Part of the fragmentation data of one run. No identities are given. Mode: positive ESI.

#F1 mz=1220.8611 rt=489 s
- productMz 880.494, RelativeIntensity 2
- productMz 786.574, RelativeIntensity 2
- productMz 783.574, RelativeIntensity 4
- productMz 782.574, RelativeIntensity 3
- productMz 768.564, RelativeIntensity 2
- productMz 760.588, RelativeIntensity 5
- productMz 739.598, RelativeIntensity 2
- productMz 737.576, RelativeIntensity 3
- productMz 736.573, RelativeIntensity 12
- productMz 735.731, RelativeIntensity 3
- productMz 735.571, RelativeIntensity 34
- productMz 734.568, RelativeIntensity 100
- productMz 732.589, RelativeIntensity 7
- productMz 732.552, RelativeIntensity 5
- productMz 731.579, RelativeIntensity 2
- productMz 551.298, RelativeIntensity 3
- productMz 366.140, RelativeIntensity 3
- productMz 184.074, RelativeIntensity 17

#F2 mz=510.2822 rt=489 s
- productMz 510.279, RelativeIntensity 100
- productMz 494.246, RelativeIntensity 5
- productMz 454.212, RelativeIntensity 12
- productMz 453.219, RelativeIntensity 42
- productMz 453.174, RelativeIntensity 6
- productMz 398.159, RelativeIntensity 5
- productMz 338.353, RelativeIntensity 8
- productMz 338.167, RelativeIntensity 5
- productMz 293.135, RelativeIntensity 8
- productMz 264.271, RelativeIntensity 8
- productMz 251.089, RelativeIntensity 8
- productMz 229.195, RelativeIntensity 10
- productMz 155.018, RelativeIntensity 6
- productMz 151.114, RelativeIntensity 8
- productMz 150.061, RelativeIntensity 6
- productMz 123.114, RelativeIntensity 5
- productMz 118.083, RelativeIntensity 7
- productMz 110.083, RelativeIntensity 6

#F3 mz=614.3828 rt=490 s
- productMz 522.508, RelativeIntensity 5
- productMz 521.509, RelativeIntensity 16
- productMz 520.507, RelativeIntensity 53
- productMz 503.507, RelativeIntensity 12
- productMz 502.495, RelativeIntensity 10
- productMz 490.493, RelativeIntensity 9
- productMz 366.137, RelativeIntensity 35
- productMz 282.277, RelativeIntensity 14
- productMz 265.270, RelativeIntensity 15
- productMz 264.267, RelativeIntensity 100
- productMz 252.269, RelativeIntensity 12
- productMz 204.087, RelativeIntensity 46
- productMz 186.077, RelativeIntensity 31
- productMz 169.065, RelativeIntensity 6
- productMz 168.064, RelativeIntensity 39
- productMz 144.063, RelativeIntensity 11
- productMz 138.054, RelativeIntensity 76
- productMz 127.038, RelativeIntensity 5

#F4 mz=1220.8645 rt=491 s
- productMz 1066.250, RelativeIntensity 3
- productMz 806.566, RelativeIntensity 3
- productMz 784.582, RelativeIntensity 3
- productMz 782.560, RelativeIntensity 7
- productMz 761.596, RelativeIntensity 6
- productMz 760.597, RelativeIntensity 5
- productMz 744.586, RelativeIntensity 3
- productMz 737.599, RelativeIntensity 4
- productMz 736.573, RelativeIntensity 12
- productMz 735.569, RelativeIntensity 39
- productMz 734.570, RelativeIntensity 100
- productMz 733.597, RelativeIntensity 5
- productMz 732.560, RelativeIntensity 5
- productMz 731.606, RelativeIntensity 5
- productMz 531.259, RelativeIntensity 3
- productMz 366.138, RelativeIntensity 4
- productMz 185.077, RelativeIntensity 5
- productMz 184.074, RelativeIntensity 20

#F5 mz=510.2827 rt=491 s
- productMz 510.281, RelativeIntensity 100
- productMz 478.339, RelativeIntensity 3
- productMz 455.233, RelativeIntensity 4
- productMz 454.233, RelativeIntensity 5
- productMz 453.283, RelativeIntensity 4
- productMz 453.214, RelativeIntensity 38
- productMz 398.153, RelativeIntensity 3
- productMz 381.192, RelativeIntensity 3
- productMz 376.159, RelativeIntensity 4
- productMz 369.336, RelativeIntensity 4
- productMz 351.226, RelativeIntensity 3
- productMz 340.327, RelativeIntensity 3
- productMz 309.164, RelativeIntensity 3
- productMz 299.065, RelativeIntensity 3
- productMz 251.098, RelativeIntensity 3
- productMz 193.082, RelativeIntensity 3
- productMz 149.011, RelativeIntensity 3
- productMz 109.100, RelativeIntensity 4

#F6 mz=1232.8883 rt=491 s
- productMz 782.560, RelativeIntensity 7
- productMz 748.614, RelativeIntensity 10
- productMz 747.609, RelativeIntensity 23
- productMz 746.602, RelativeIntensity 55
- productMz 745.594, RelativeIntensity 25
- productMz 744.589, RelativeIntensity 52
- productMz 743.572, RelativeIntensity 6
- productMz 742.574, RelativeIntensity 7
- productMz 528.192, RelativeIntensity 11
- productMz 521.507, RelativeIntensity 8
- productMz 520.510, RelativeIntensity 7
- productMz 368.141, RelativeIntensity 14
- productMz 367.142, RelativeIntensity 36
- productMz 366.139, RelativeIntensity 100
- productMz 204.087, RelativeIntensity 10
- productMz 185.076, RelativeIntensity 6
- productMz 184.075, RelativeIntensity 16
- productMz 168.063, RelativeIntensity 7

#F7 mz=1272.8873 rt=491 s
- productMz 790.649, RelativeIntensity 5
- productMz 789.611, RelativeIntensity 15
- productMz 788.614, RelativeIntensity 55
- productMz 787.605, RelativeIntensity 38
- productMz 786.600, RelativeIntensity 100
- productMz 785.594, RelativeIntensity 35
- productMz 784.582, RelativeIntensity 100
- productMz 783.633, RelativeIntensity 9
- productMz 783.564, RelativeIntensity 39
- productMz 782.567, RelativeIntensity 95
- productMz 780.558, RelativeIntensity 7
- productMz 770.628, RelativeIntensity 5
- productMz 760.593, RelativeIntensity 12
- productMz 735.566, RelativeIntensity 12
- productMz 734.570, RelativeIntensity 23
- productMz 605.548, RelativeIntensity 9
- productMz 186.079, RelativeIntensity 7
- productMz 184.071, RelativeIntensity 39

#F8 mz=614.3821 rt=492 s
- productMz 521.514, RelativeIntensity 22
- productMz 520.506, RelativeIntensity 76
- productMz 503.500, RelativeIntensity 11
- productMz 502.496, RelativeIntensity 23
- productMz 490.501, RelativeIntensity 17
- productMz 367.145, RelativeIntensity 8
- productMz 366.141, RelativeIntensity 37
- productMz 282.285, RelativeIntensity 9
- productMz 265.271, RelativeIntensity 21
- productMz 264.267, RelativeIntensity 93
- productMz 205.088, RelativeIntensity 11
- productMz 204.086, RelativeIntensity 69
- productMz 186.077, RelativeIntensity 25
- productMz 168.067, RelativeIntensity 54
- productMz 144.067, RelativeIntensity 11
- productMz 139.056, RelativeIntensity 10
- productMz 138.054, RelativeIntensity 100
- productMz 126.056, RelativeIntensity 16

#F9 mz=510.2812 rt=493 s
- productMz 510.281, RelativeIntensity 100
- productMz 496.243, RelativeIntensity 3
- productMz 490.300, RelativeIntensity 2
- productMz 471.224, RelativeIntensity 2
- productMz 454.215, RelativeIntensity 11
- productMz 453.215, RelativeIntensity 38
- productMz 398.155, RelativeIntensity 2
- productMz 397.147, RelativeIntensity 4
- productMz 375.173, RelativeIntensity 3
- productMz 337.216, RelativeIntensity 2
- productMz 337.124, RelativeIntensity 2
- productMz 303.181, RelativeIntensity 3
- productMz 283.254, RelativeIntensity 3
- productMz 279.168, RelativeIntensity 3
- productMz 149.103, RelativeIntensity 3
- productMz 123.118, RelativeIntensity 2
- productMz 123.072, RelativeIntensity 4
- productMz 97.062, RelativeIntensity 2

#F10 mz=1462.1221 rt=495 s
- productMz 955.736, RelativeIntensity 3
- productMz 796.605, RelativeIntensity 3
- productMz 787.584, RelativeIntensity 3
- productMz 767.570, RelativeIntensity 4
- productMz 762.589, RelativeIntensity 12
- productMz 761.585, RelativeIntensity 38
- productMz 761.489, RelativeIntensity 4
- productMz 760.585, RelativeIntensity 100
- productMz 759.570, RelativeIntensity 7
- productMz 758.559, RelativeIntensity 17
- productMz 756.564, RelativeIntensity 3
- productMz 747.615, RelativeIntensity 4
- productMz 736.591, RelativeIntensity 5
- productMz 735.567, RelativeIntensity 20
- productMz 734.566, RelativeIntensity 29
- productMz 720.578, RelativeIntensity 10
- productMz 703.537, RelativeIntensity 4
- productMz 184.071, RelativeIntensity 9

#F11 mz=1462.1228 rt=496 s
- productMz 797.633, RelativeIntensity 4
- productMz 782.555, RelativeIntensity 4
- productMz 762.590, RelativeIntensity 16
- productMz 761.586, RelativeIntensity 55
- productMz 760.580, RelativeIntensity 100
- productMz 759.570, RelativeIntensity 10
- productMz 758.569, RelativeIntensity 29
- productMz 746.611, RelativeIntensity 5
- productMz 744.582, RelativeIntensity 4
- productMz 736.566, RelativeIntensity 3
- productMz 735.572, RelativeIntensity 12
- productMz 734.562, RelativeIntensity 21
- productMz 721.588, RelativeIntensity 3
- productMz 720.590, RelativeIntensity 9
- productMz 718.569, RelativeIntensity 6
- productMz 702.538, RelativeIntensity 3
- productMz 184.074, RelativeIntensity 11
- productMz 104.108, RelativeIntensity 3

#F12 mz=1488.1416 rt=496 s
- productMz 789.626, RelativeIntensity 8
- productMz 788.618, RelativeIntensity 26
- productMz 787.610, RelativeIntensity 17
- productMz 786.594, RelativeIntensity 30
- productMz 785.593, RelativeIntensity 11
- productMz 784.580, RelativeIntensity 12
- productMz 762.589, RelativeIntensity 15
- productMz 761.586, RelativeIntensity 49
- productMz 760.581, RelativeIntensity 100
- productMz 759.563, RelativeIntensity 11
- productMz 758.568, RelativeIntensity 27
- productMz 746.603, RelativeIntensity 9
- productMz 736.557, RelativeIntensity 8
- productMz 735.567, RelativeIntensity 27
- productMz 734.568, RelativeIntensity 41
- productMz 720.599, RelativeIntensity 8
- productMz 366.136, RelativeIntensity 10
- productMz 184.073, RelativeIntensity 17

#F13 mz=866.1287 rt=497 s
- productMz 866.129, RelativeIntensity 26
- productMz 847.091, RelativeIntensity 10
- productMz 846.663, RelativeIntensity 9
- productMz 845.707, RelativeIntensity 9
- productMz 795.617, RelativeIntensity 9
- productMz 793.215, RelativeIntensity 10
- productMz 741.385, RelativeIntensity 9
- productMz 606.551, RelativeIntensity 25
- productMz 605.544, RelativeIntensity 58
- productMz 604.527, RelativeIntensity 51
- productMz 603.534, RelativeIntensity 100
- productMz 522.512, RelativeIntensity 10
- productMz 521.512, RelativeIntensity 14
- productMz 520.503, RelativeIntensity 20
- productMz 503.501, RelativeIntensity 10
- productMz 185.072, RelativeIntensity 9
- productMz 184.072, RelativeIntensity 17
- productMz 137.095, RelativeIntensity 12

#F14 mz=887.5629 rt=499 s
- productMz 885.523, RelativeIntensity 7
- productMz 630.544, RelativeIntensity 18
- productMz 629.546, RelativeIntensity 61
- productMz 628.534, RelativeIntensity 39
- productMz 627.534, RelativeIntensity 100
- productMz 626.513, RelativeIntensity 10
- productMz 625.510, RelativeIntensity 8
- productMz 560.330, RelativeIntensity 4
- productMz 342.306, RelativeIntensity 9
- productMz 341.306, RelativeIntensity 32
- productMz 339.289, RelativeIntensity 9
- productMz 297.155, RelativeIntensity 5
- productMz 283.017, RelativeIntensity 12
- productMz 267.273, RelativeIntensity 6
- productMz 203.176, RelativeIntensity 7
- productMz 184.074, RelativeIntensity 43
- productMz 111.116, RelativeIntensity 5
- productMz 99.050, RelativeIntensity 5

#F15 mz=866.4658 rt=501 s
- productMz 866.474, RelativeIntensity 27
- productMz 845.611, RelativeIntensity 23
- productMz 844.626, RelativeIntensity 11
- productMz 714.889, RelativeIntensity 9
- productMz 650.886, RelativeIntensity 9
- productMz 606.559, RelativeIntensity 16
- productMz 605.551, RelativeIntensity 63
- productMz 604.538, RelativeIntensity 54
- productMz 603.531, RelativeIntensity 100
- productMz 589.315, RelativeIntensity 9
- productMz 568.343, RelativeIntensity 9
- productMz 538.513, RelativeIntensity 10
- productMz 521.523, RelativeIntensity 9
- productMz 520.519, RelativeIntensity 10
- productMz 391.241, RelativeIntensity 9
- productMz 366.136, RelativeIntensity 14
- productMz 313.177, RelativeIntensity 9
- productMz 184.073, RelativeIntensity 20

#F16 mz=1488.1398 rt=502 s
- productMz 789.616, RelativeIntensity 6
- productMz 788.609, RelativeIntensity 10
- productMz 787.600, RelativeIntensity 13
- productMz 786.607, RelativeIntensity 15
- productMz 785.583, RelativeIntensity 10
- productMz 784.582, RelativeIntensity 17
- productMz 782.560, RelativeIntensity 5
- productMz 762.600, RelativeIntensity 12
- productMz 761.583, RelativeIntensity 35
- productMz 760.584, RelativeIntensity 100
- productMz 759.569, RelativeIntensity 7
- productMz 758.566, RelativeIntensity 18
- productMz 746.597, RelativeIntensity 8
- productMz 735.567, RelativeIntensity 14
- productMz 734.568, RelativeIntensity 34
- productMz 720.569, RelativeIntensity 5
- productMz 702.527, RelativeIntensity 4
- productMz 184.075, RelativeIntensity 10

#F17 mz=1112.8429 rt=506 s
- productMz 794.593, RelativeIntensity 2
- productMz 785.579, RelativeIntensity 7
- productMz 784.570, RelativeIntensity 16
- productMz 783.569, RelativeIntensity 47
- productMz 782.699, RelativeIntensity 3
- productMz 782.566, RelativeIntensity 100
- productMz 781.566, RelativeIntensity 5
- productMz 780.550, RelativeIntensity 16
- productMz 768.579, RelativeIntensity 2
- productMz 760.590, RelativeIntensity 3
- productMz 756.546, RelativeIntensity 4
- productMz 743.600, RelativeIntensity 2
- productMz 735.570, RelativeIntensity 4
- productMz 724.511, RelativeIntensity 2
- productMz 723.488, RelativeIntensity 8
- productMz 184.071, RelativeIntensity 5

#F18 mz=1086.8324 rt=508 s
- productMz 810.615, RelativeIntensity 7
- productMz 808.577, RelativeIntensity 7
- productMz 788.545, RelativeIntensity 7
- productMz 784.586, RelativeIntensity 8
- productMz 783.576, RelativeIntensity 10
- productMz 782.568, RelativeIntensity 32
- productMz 780.542, RelativeIntensity 6
- productMz 769.603, RelativeIntensity 8
- productMz 768.580, RelativeIntensity 9
- productMz 760.584, RelativeIntensity 16
- productMz 758.560, RelativeIntensity 13
- productMz 757.558, RelativeIntensity 50
- productMz 756.552, RelativeIntensity 100
- productMz 754.549, RelativeIntensity 7
- productMz 697.474, RelativeIntensity 12
- productMz 573.483, RelativeIntensity 6
- productMz 426.212, RelativeIntensity 6
- productMz 184.070, RelativeIntensity 14

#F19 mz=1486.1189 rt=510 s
- productMz 1483.170, RelativeIntensity 9
- productMz 1481.182, RelativeIntensity 7
- productMz 788.614, RelativeIntensity 18
- productMz 787.599, RelativeIntensity 13
- productMz 786.598, RelativeIntensity 31
- productMz 785.590, RelativeIntensity 17
- productMz 784.576, RelativeIntensity 26
- productMz 782.550, RelativeIntensity 8
- productMz 763.592, RelativeIntensity 7
- productMz 762.592, RelativeIntensity 10
- productMz 761.583, RelativeIntensity 50
- productMz 760.581, RelativeIntensity 100
- productMz 759.573, RelativeIntensity 12
- productMz 758.559, RelativeIntensity 19
- productMz 736.575, RelativeIntensity 7
- productMz 735.569, RelativeIntensity 25
- productMz 734.569, RelativeIntensity 61
- productMz 184.072, RelativeIntensity 25

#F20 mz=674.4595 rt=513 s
- productMz 528.297, RelativeIntensity 7
- productMz 527.302, RelativeIntensity 16
- productMz 489.245, RelativeIntensity 16
- productMz 471.237, RelativeIntensity 27
- productMz 433.183, RelativeIntensity 31
- productMz 417.189, RelativeIntensity 6
- productMz 416.181, RelativeIntensity 8
- productMz 415.176, RelativeIntensity 42
- productMz 379.247, RelativeIntensity 10
- productMz 325.189, RelativeIntensity 6
- productMz 324.187, RelativeIntensity 19
- productMz 323.183, RelativeIntensity 100
- productMz 313.275, RelativeIntensity 16
- productMz 268.123, RelativeIntensity 7
- productMz 267.121, RelativeIntensity 97
- productMz 219.173, RelativeIntensity 19
- productMz 185.080, RelativeIntensity 8
- productMz 184.074, RelativeIntensity 38

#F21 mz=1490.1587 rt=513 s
- productMz 1487.155, RelativeIntensity 6
- productMz 789.615, RelativeIntensity 10
- productMz 788.619, RelativeIntensity 43
- productMz 787.603, RelativeIntensity 23
- productMz 786.601, RelativeIntensity 44
- productMz 785.588, RelativeIntensity 12
- productMz 784.581, RelativeIntensity 17
- productMz 766.583, RelativeIntensity 6
- productMz 762.588, RelativeIntensity 22
- productMz 761.583, RelativeIntensity 52
- productMz 760.582, RelativeIntensity 100
- productMz 759.573, RelativeIntensity 10
- productMz 758.565, RelativeIntensity 15
- productMz 736.577, RelativeIntensity 8
- productMz 735.575, RelativeIntensity 25
- productMz 734.563, RelativeIntensity 43
- productMz 702.531, RelativeIntensity 7
- productMz 184.072, RelativeIntensity 18

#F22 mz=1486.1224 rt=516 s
- productMz 1484.186, RelativeIntensity 4
- productMz 1484.134, RelativeIntensity 4
- productMz 1483.180, RelativeIntensity 6
- productMz 1482.187, RelativeIntensity 5
- productMz 788.611, RelativeIntensity 21
- productMz 787.605, RelativeIntensity 18
- productMz 786.599, RelativeIntensity 32
- productMz 785.585, RelativeIntensity 10
- productMz 784.581, RelativeIntensity 31
- productMz 762.578, RelativeIntensity 13
- productMz 761.588, RelativeIntensity 39
- productMz 760.584, RelativeIntensity 100
- productMz 759.572, RelativeIntensity 14
- productMz 758.561, RelativeIntensity 20
- productMz 736.564, RelativeIntensity 6
- productMz 735.572, RelativeIntensity 28
- productMz 734.568, RelativeIntensity 54
- productMz 184.073, RelativeIntensity 15

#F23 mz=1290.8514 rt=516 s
- productMz 762.590, RelativeIntensity 12
- productMz 761.586, RelativeIntensity 46
- productMz 760.583, RelativeIntensity 100
- productMz 759.571, RelativeIntensity 11
- productMz 758.568, RelativeIntensity 27
- productMz 756.543, RelativeIntensity 3
- productMz 184.072, RelativeIntensity 21

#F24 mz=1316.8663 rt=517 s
- productMz 790.591, RelativeIntensity 3
- productMz 789.617, RelativeIntensity 19
- productMz 788.616, RelativeIntensity 75
- productMz 787.600, RelativeIntensity 52
- productMz 786.707, RelativeIntensity 4
- productMz 786.596, RelativeIntensity 100
- productMz 785.584, RelativeIntensity 33
- productMz 784.698, RelativeIntensity 3
- productMz 784.584, RelativeIntensity 73
- productMz 783.563, RelativeIntensity 9
- productMz 782.560, RelativeIntensity 17
- productMz 761.610, RelativeIntensity 5
- productMz 760.578, RelativeIntensity 9
- productMz 747.623, RelativeIntensity 3
- productMz 746.610, RelativeIntensity 3
- productMz 734.573, RelativeIntensity 3
- productMz 366.135, RelativeIntensity 3
- productMz 184.072, RelativeIntensity 35

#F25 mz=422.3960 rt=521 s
- productMz 342.325, RelativeIntensity 5
- productMz 341.382, RelativeIntensity 5
- productMz 341.320, RelativeIntensity 30
- productMz 340.320, RelativeIntensity 58
- productMz 339.207, RelativeIntensity 4
- productMz 284.265, RelativeIntensity 20
- productMz 283.260, RelativeIntensity 100
- productMz 239.088, RelativeIntensity 5
- productMz 203.104, RelativeIntensity 5
- productMz 201.024, RelativeIntensity 5
- productMz 187.053, RelativeIntensity 7
- productMz 183.120, RelativeIntensity 6
- productMz 171.809, RelativeIntensity 5
- productMz 163.071, RelativeIntensity 6
- productMz 155.014, RelativeIntensity 7
- productMz 113.125, RelativeIntensity 6
- productMz 102.092, RelativeIntensity 34
- productMz 95.082, RelativeIntensity 4

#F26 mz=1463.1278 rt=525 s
- productMz 798.621, RelativeIntensity 3
- productMz 797.609, RelativeIntensity 2
- productMz 784.577, RelativeIntensity 4
- productMz 782.568, RelativeIntensity 4
- productMz 763.605, RelativeIntensity 3
- productMz 762.595, RelativeIntensity 11
- productMz 761.586, RelativeIntensity 47
- productMz 760.585, RelativeIntensity 100
- productMz 759.574, RelativeIntensity 13
- productMz 758.569, RelativeIntensity 21
- productMz 756.565, RelativeIntensity 2
- productMz 735.570, RelativeIntensity 18
- productMz 734.569, RelativeIntensity 34
- productMz 721.618, RelativeIntensity 3
- productMz 720.586, RelativeIntensity 3
- productMz 184.073, RelativeIntensity 14

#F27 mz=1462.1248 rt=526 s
- productMz 800.643, RelativeIntensity 2
- productMz 796.606, RelativeIntensity 3
- productMz 784.579, RelativeIntensity 2
- productMz 762.596, RelativeIntensity 18
- productMz 761.585, RelativeIntensity 45
- productMz 760.586, RelativeIntensity 100
- productMz 759.572, RelativeIntensity 9
- productMz 758.566, RelativeIntensity 20
- productMz 746.625, RelativeIntensity 2
- productMz 736.576, RelativeIntensity 3
- productMz 735.569, RelativeIntensity 14
- productMz 734.567, RelativeIntensity 31
- productMz 732.569, RelativeIntensity 3
- productMz 718.562, RelativeIntensity 2
- productMz 184.072, RelativeIntensity 7

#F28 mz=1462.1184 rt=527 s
- productMz 797.644, RelativeIntensity 2
- productMz 786.601, RelativeIntensity 2
- productMz 763.589, RelativeIntensity 4
- productMz 762.599, RelativeIntensity 12
- productMz 761.586, RelativeIntensity 47
- productMz 760.584, RelativeIntensity 100
- productMz 759.567, RelativeIntensity 12
- productMz 758.566, RelativeIntensity 20
- productMz 756.559, RelativeIntensity 2
- productMz 736.575, RelativeIntensity 4
- productMz 735.581, RelativeIntensity 14
- productMz 734.567, RelativeIntensity 40
- productMz 720.589, RelativeIntensity 3
- productMz 184.073, RelativeIntensity 20

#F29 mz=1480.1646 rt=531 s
- productMz 1480.178, RelativeIntensity 96
- productMz 1478.163, RelativeIntensity 60
- productMz 782.571, RelativeIntensity 15
- productMz 778.565, RelativeIntensity 13
- productMz 774.636, RelativeIntensity 14
- productMz 762.585, RelativeIntensity 13
- productMz 761.589, RelativeIntensity 52
- productMz 760.584, RelativeIntensity 100
- productMz 758.566, RelativeIntensity 38
- productMz 753.564, RelativeIntensity 13
- productMz 752.552, RelativeIntensity 15
- productMz 747.592, RelativeIntensity 13
- productMz 746.592, RelativeIntensity 14
- productMz 735.567, RelativeIntensity 32
- productMz 734.571, RelativeIntensity 78
- productMz 720.584, RelativeIntensity 16
- productMz 702.534, RelativeIntensity 19
- productMz 184.072, RelativeIntensity 31

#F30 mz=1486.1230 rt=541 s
- productMz 1482.189, RelativeIntensity 3
- productMz 789.609, RelativeIntensity 3
- productMz 788.612, RelativeIntensity 9
- productMz 787.607, RelativeIntensity 13
- productMz 786.594, RelativeIntensity 34
- productMz 785.590, RelativeIntensity 10
- productMz 784.583, RelativeIntensity 18
- productMz 783.563, RelativeIntensity 4
- productMz 762.594, RelativeIntensity 8
- productMz 761.584, RelativeIntensity 47
- productMz 760.581, RelativeIntensity 100
- productMz 759.564, RelativeIntensity 6
- productMz 758.569, RelativeIntensity 13
- productMz 736.565, RelativeIntensity 4
- productMz 735.570, RelativeIntensity 21
- productMz 734.569, RelativeIntensity 45
- productMz 702.535, RelativeIntensity 4
- productMz 184.072, RelativeIntensity 9

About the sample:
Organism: Homo sapiens
Mass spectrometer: maXis
This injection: extract: ethyl acetate and methanol; material: sputum; clinical group: cystic fibrosis; method: Bruker maXis Impact II, C18 reversed-phase LC-MS/MS
Study: Longitudinal CF Sputum Samples
